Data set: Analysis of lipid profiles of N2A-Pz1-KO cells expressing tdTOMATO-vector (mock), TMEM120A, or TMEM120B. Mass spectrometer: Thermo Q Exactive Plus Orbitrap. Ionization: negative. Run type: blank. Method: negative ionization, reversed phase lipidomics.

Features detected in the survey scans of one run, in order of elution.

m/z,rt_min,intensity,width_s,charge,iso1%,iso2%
610.9608,22.28,7.0e4,7,-,-,-
775.0491,22.28,5.8e4,5,-,-,-
400.9984,22.28,4.7e4,8,-,-,-
325.0166,22.28,4.3e4,6,-,-,-
351.0157,22.28,4.2e4,6,-,-,-
921.0349,22.28,4.1e4,9,-,-,-
487.0009,22.28,3.6e4,10,-,-,-
642.9921,22.28,3.4e4,5,-,-,-
612.0435,22.28,3.3e4,4,-,-,-
336.9708,22.28,3.3e4,6,-,-,-
530.9991,22.28,2.9e4,5,-,-,-
512.0203,22.28,2.6e4,10,-,-,-
347.0111,22.28,2.3e4,7,-,-,-
486.9875,22.28,2.3e4,9,-,-,-
213.1497,22.28,1.9e4,6,-,-,-
709.0226,22.29,6.5e4,17,1,24,-
692.9649,22.29,4.9e4,6,-,-,-
506.0838,22.29,2.6e4,4,-,-,-
531.0350,22.29,2.3e4,12,-,-,-
215.9217,22.29,2.2e4,3,-,-,-
653.0292,22.29,1.9e4,10,-,-,-
588.0874,22.29,1.8e4,3,-,-,-
777.0105,22.29,1.8e4,6,-,-,-
366.9933,22.29,3.4e4,5,-,-,-
253.0305,22.29,3.3e4,9,-,-,-
613.0026,22.29,3.2e4,6,-,-,-
791.0263,22.29,3.1e4,17,-,-,-
284.9905,22.29,2.8e4,4,-,-,-
500.0138,22.29,2.0e4,4,-,-,-
218.0434,22.29,1.8e4,4,-,-,-
807.0009,22.29,1.8e4,10,-,-,-
236.9923,22.30,3.5e4,7,-,-,-
609.9020,22.30,2.2e4,3,-,-,-
232.0853,22.32,2.7e4,13,-,-,-
262.0381,22.35,1.9e4,11,-,-,-
219.0275,22.35,5.1e4,13,-,-,-
751.0124,22.35,2.0e4,12,-,-,-
218.0312,22.36,5.8e4,13,-,-,-
484.2707,22.36,4.9e4,12,-,-,-
217.0347,22.36,3.1e4,14,-,-,-
471.2629,22.37,7.6e4,12,-,-,-
263.0346,22.37,1.8e4,16,-,-,-
484.7721,22.39,2.9e4,10,2,39,-
470.2546,22.41,8.0e4,14,2,58,-
483.2630,22.41,6.0e4,13,2,55,-
481.2469,22.41,2.4e4,11,-,-,-
471.7642,22.42,3.9e4,17,2,38,-
457.2469,22.42,3.1e4,12,-,-,-
724.9966,22.42,1.7e4,13,-,-,-
204.9425,22.43,3.6e4,8,-,-,-
202.9876,22.44,5.4e4,5,-,-,-
669.0064,22.44,2.8e4,18,-,-,-
587.0037,22.46,3.8e4,17,-,-,-
339.1397,22.47,2.2e4,12,-,-,-
204.9425,22.48,4.3e4,16,-,-,-
546.0186,22.48,1.9e4,31,1,46,-
522.9405,22.48,1.7e4,12,-,-,-
217.0387,22.48,1.7e4,9,-,-,-
560.9897,22.49,3.1e4,17,-,-,-
440.9375,22.50,2.3e4,10,-,-,-
785.0099,22.51,2.0e4,33,-,-,-
203.9461,22.53,2.1e4,20,-,-,-
338.1319,22.53,2.1e4,11,-,-,-
218.0319,22.54,3.3e4,3,-,-,-
476.9845,22.55,2.5e4,5,-,-,-
201.9576,22.56,6.8e4,6,-,-,-
605.0237,22.56,2.4e4,21,-,-,-
343.0370,22.58,2.7e4,20,-,-,-
478.9861,22.59,4.1e4,28,-,-,-
523.0206,22.59,3.9e4,22,-,-,-
478.0231,22.59,2.4e4,22,-,-,-
217.1041,22.60,3.0e4,24,-,-,-
396.0201,22.60,2.5e4,25,-,-,-
217.0389,22.60,2.4e4,5,-,-,-
236.9923,22.61,7.0e4,31,-,-,-
216.0364,22.62,1.7e4,21,-,-,-
208.9909,22.64,2.3e4,31,-,-,-
360.0156,22.65,2.8e4,18,-,-,-
217.0387,22.65,2.2e4,4,-,-,-
201.9940,22.66,2.6e4,14,-,-,-
483.0062,22.66,2.4e4,16,-,-,-
540.0015,22.67,2.3e4,23,-,-,-
225.0051,22.67,2.0e4,5,-,-,-
318.9996,22.67,1.7e4,26,-,-,-
574.9683,22.69,2.7e4,21,-,-,-
358.9343,22.69,2.5e4,28,-,-,-
376.9879,22.69,1.7e4,12,-,-,-
441.0178,22.70,5.7e4,26,1,19,-
378.9850,22.70,3.3e4,24,-,-,-
375.9955,22.71,7.6e4,32,-,-,-
276.9312,22.71,3.1e4,36,-,-,-
517.0036,22.71,2.9e4,15,-,-,-
778.9930,22.71,1.9e4,19,-,-,-
361.0122,22.72,3.3e4,17,-,-,-
221.9993,22.72,2.5e4,33,-,-,-
554.9715,22.72,2.2e4,25,-,-,-
614.9849,22.73,5.2e4,23,-,-,-
314.0170,22.73,3.4e4,22,-,-,-
232.0140,22.74,6.7e4,27,-,-,-
360.9765,22.74,3.3e4,26,-,-,-
376.9964,22.74,1.8e4,11,-,-,-
235.9790,22.75,2.7e4,19,-,-,-
217.0389,22.75,2.3e4,15,-,-,-
317.9766,22.75,2.2e4,10,-,-,-
254.9493,22.76,5.1e4,29,-,-,-
696.9890,22.76,3.4e4,24,-,-,-
284.9905,22.77,6.7e4,62,-,-,-
203.9904,22.77,3.2e4,41,-,-,-
247.0136,22.77,3.1e4,27,-,-,-
392.9648,22.78,3.0e4,31,-,-,-
258.9871,22.80,6.6e4,9,-,-,-
532.9812,22.80,4.8e4,25,-,-,-
237.9746,22.80,1.8e4,19,-,-,-
216.9010,22.80,3.5e4,23,-,-,-
416.9804,22.81,2.3e4,25,-,-,-
231.9785,22.82,7.2e4,22,-,-,-
403.9729,22.82,2.3e4,27,-,-,-
243.9725,22.82,1.7e4,5,-,-,-
738.9760,22.83,1.9e4,26,-,-,-
274.9617,22.83,1.8e4,44,-,-,-
258.9871,22.84,8.0e4,3,-,-,-
656.9719,22.84,2.6e4,13,-,-,-
217.0390,22.90,2.1e4,10,-,-,-
472.9679,22.92,3.4e4,47,-,-,-
243.9726,22.92,1.9e4,5,-,-,-
231.9785,22.96,6.4e4,42,-,-,-
218.9721,22.98,5.6e4,18,-,-,-
224.9930,22.98,3.2e4,41,-,-,-
244.9653,22.99,5.5e4,73,-,-,-
216.9019,22.99,2.5e4,3,-,-,-
241.9683,23.01,2.8e4,13,-,-,-
216.9026,23.04,1.9e4,6,-,-,-
243.9728,23.05,2.0e4,9,-,-,-
246.9679,23.08,1.7e4,7,-,-,-
212.9977,23.09,2.9e4,20,-,-,-
216.9771,23.10,2.1e4,8,-,-,-
243.9727,23.10,1.7e4,3,-,-,-
217.1049,23.11,2.6e4,20,-,-,-
241.9682,23.12,2.7e4,2,-,-,-
239.9701,23.12,6.2e4,19,-,-,-
254.9391,23.13,5.0e4,30,-,-,-
243.9724,23.15,1.7e4,3,-,-,-
216.9771,23.17,2.5e4,8,-,-,-
294.9538,23.18,3.8e4,33,-,-,-
241.9682,23.18,2.8e4,4,-,-,-
296.9502,23.23,4.0e4,29,-,-,-
243.9728,23.24,2.3e4,4,-,-,-
246.9680,23.26,1.8e4,7,-,-,-
216.9012,23.27,2.3e4,18,-,-,-
212.9977,23.31,3.1e4,4,-,-,-
216.9770,23.31,2.5e4,5,-,-,-
243.9728,23.31,2.6e4,8,-,-,-
209.0045,23.31,1.8e4,7,-,-,-
212.0012,23.31,1.8e4,5,-,-,-
218.9722,23.34,6.7e4,21,-,-,-
216.9770,23.40,3.2e4,7,-,-,-
212.9977,23.40,3.0e4,9,-,-,-
246.9679,23.45,1.8e4,6,-,-,-
217.1048,23.46,2.2e4,25,-,-,-
292.9922,23.46,1.7e4,35,-,-,-
212.0013,23.47,2.0e4,11,-,-,-
216.9769,23.48,3.0e4,2,-,-,-
216.9770,23.55,2.8e4,6,-,-,-
243.9728,23.56,2.1e4,8,-,-,-
246.9679,23.56,1.8e4,7,-,-,-
256.9915,23.56,2.4e4,29,-,-,-
253.0127,23.57,3.5e4,29,-,-,-
241.9683,23.57,3.5e4,27,-,-,-
218.9990,23.58,6.2e4,11,-,-,-
296.9502,23.58,4.5e4,26,-,-,-
212.9976,23.65,3.1e4,2,-,-,-
241.9682,23.65,3.1e4,4,-,-,-
293.0285,23.65,1.9e4,39,-,-,-
212.9977,23.68,3.5e4,5,-,-,-
246.9675,23.68,2.0e4,3,-,-,-
225.0203,23.71,1.8e4,50,-,-,-
201.9576,23.74,7.6e4,12,-,-,-
253.0127,23.74,3.4e4,12,-,-,-
212.9976,23.76,3.0e4,3,-,-,-
243.9729,23.80,2.2e4,15,-,-,-
241.9683,23.81,3.1e4,8,-,-,-
212.9977,23.83,3.5e4,8,-,-,-
216.9770,23.83,3.1e4,8,-,-,-
253.0126,23.83,3.1e4,4,-,-,-
243.9729,23.86,2.8e4,8,-,-,-
